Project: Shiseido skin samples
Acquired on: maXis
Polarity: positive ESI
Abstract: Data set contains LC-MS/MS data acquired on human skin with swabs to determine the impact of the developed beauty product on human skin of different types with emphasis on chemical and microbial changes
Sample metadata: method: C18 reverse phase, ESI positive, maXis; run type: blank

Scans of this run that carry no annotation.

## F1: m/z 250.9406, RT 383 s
250.9397 905
249.1557 429
234.9523 811
232.9296 447
231.9296 212
227.9632 435
224.1463 94
223.0448 423
216.9449 999
214.9257 364
211.1066 270
204.9380 206
197.8582 147
193.9443 417
186.9278 123
174.9841 382
170.9336 458
166.9303 594
158.9295 540
113.9349 106

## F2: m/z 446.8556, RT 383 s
446.8579 999
430.3334 389
419.9826 287
412.8591 190
411.8356 244
410.8322 173
405.1425 185
400.8777 182
399.3606 238
394.9171 185
392.8434 264
385.8546 51
383.1991 185
381.8756 190
374.8799 45
374.8082 236
367.8595 241
357.8768 221
346.0294 329
337.8065 176
334.8704 292
333.3000 165
311.2960 170
309.9122 167
277.8874 216
271.9431 343
263.9191 236
244.9064 275

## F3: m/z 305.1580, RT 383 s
305.1596 999
278.9528 270
267.9167 454
258.3094 65
251.9014 451
180.9274 65

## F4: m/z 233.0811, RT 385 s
233.0821 999
227.9709 172
208.9659 114
123.1189 177

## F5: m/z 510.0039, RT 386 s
508.4965 209
507.9850 194
507.8217 280
507.4981 999
506.8494 285
500.5058 385
499.4947 311
498.4918 482
495.9345 209
489.7572 199
482.1359 257
481.0290 201
462.9914 235
453.7752 196
453.0441 196
451.4988 321
447.1539 224
446.8530 217
446.4805 336
442.4955 191
428.8506 285
420.2856 217
418.1963 189
374.8113 227
319.9373 405
299.9323 181
256.9719 235
256.9120 255

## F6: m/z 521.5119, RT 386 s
519.0157 239
516.5057 143
511.0212 130
508.5039 152
507.9963 70
507.4914 999
498.9821 147
498.4909 553
492.8163 126
492.5060 179
491.8343 158
473.7951 175
470.8409 128
458.1448 137
453.9445 235
451.5000 250
441.3121 135
395.4883 327
392.8225 199
377.3942 60
368.8756 115
368.3770 203
361.9052 120
351.3942 243
327.1446 179
256.8773 216
186.9302 226
164.9639 256

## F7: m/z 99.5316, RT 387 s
97.0293 374
91.0259 118
88.0619 106
88.0233 999
79.0192 219

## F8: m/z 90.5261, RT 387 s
90.5237 345
88.0219 999
79.0202 275

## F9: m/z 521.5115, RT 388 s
519.2978 135
516.4962 270
515.2869 239
510.0024 278
509.5042 263
508.5139 152
508.0002 755
507.5008 999
498.9902 164
498.4894 622
479.8204 130
467.8073 159
462.9913 154
454.2379 133
453.9419 220
451.4841 193
438.7926 236
438.1749 270
437.1503 234
436.3258 164
426.8315 205
395.9909 224
386.8961 159
339.9453 159
313.1760 162
301.9121 210
235.1654 147
229.9239 200

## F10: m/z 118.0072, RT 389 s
118.0082 999
100.0219 907
82.0091 446

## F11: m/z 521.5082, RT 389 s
516.5065 284
510.8002 360
510.1378 295
507.9998 199
507.4980 999
498.9943 268
498.4914 737
498.3849 371
489.9021 188
486.8154 284
480.4868 237
474.4558 284
465.9821 153
448.7923 142
431.9098 210
429.8055 243
414.8491 147
412.7850 213
398.8577 279
386.4780 227
381.3546 279
367.3733 207
292.9024 265
280.1237 175
248.9890 287
238.9520 194
168.9800 246
161.0499 207

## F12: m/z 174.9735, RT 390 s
174.9737 999
156.9688 398
147.0622 35
137.9432 192
117.0039 186
